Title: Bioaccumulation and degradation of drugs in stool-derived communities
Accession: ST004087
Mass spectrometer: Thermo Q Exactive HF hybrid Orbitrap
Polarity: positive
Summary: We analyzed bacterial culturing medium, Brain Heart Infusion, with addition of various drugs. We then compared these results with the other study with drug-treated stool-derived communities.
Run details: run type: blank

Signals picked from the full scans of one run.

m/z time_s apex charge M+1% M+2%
103.9559 20 1.2e6 - - -
214.0896 20 1.4e8 1 11 -
231.1163 20 7.6e6 1 12 -
223.9884 20 2.8e6 - - -
358.2014 20 1.5e6 - - -
200.9724 20 8.5e5 - - -
217.1071 20 8.0e5 - - -
419.3156 20 7.7e5 1 21 -
212.0741 20 7.4e5 - - -
217.0887 20 6.3e5 - - -
210.0584 20 6.0e5 - - -
102.0917 20 5.6e5 - - -
182.9852 20 1.1e7 1 5 10
124.0871 20 3.9e6 - - -
159.9692 20 3.3e6 - - -
125.0711 20 2.9e6 1 6 -
279.1590 20 1.3e6 1 22 -
338.3419 20 8.0e5 1 23 -
164.1363 20 7.5e5 - - -
136.0217 20 6.4e5 - - -
314.1469 20 6.3e5 - - -
328.9154 20 5.2e5 - - -
565.5666 20 5.1e5 - - -
186.9811 20 4.8e5 - - -
166.0976 21 1.7e6 1 7 -
548.5040 21 1.1e6 - - -
116.1436 21 8.2e5 - - -
207.1241 21 6.5e5 - - -
589.3972 21 2.0e7 1 38 9
680.4808 21 2.6e6 1 46 -
663.4542 21 2.4e6 1 45 -
536.1659 21 1.3e6 - - -
391.2844 21 5.0e5 - - -
311.2946 22 4.4e6 1 20 -
328.3211 22 2.1e6 - - -
353.3417 22 2.0e6 - - -
370.3681 22 1.9e6 - - -
384.3472 22 1.3e6 1 27 -
381.3368 22 1.0e6 - - -
398.3630 22 1.0e6 - - -
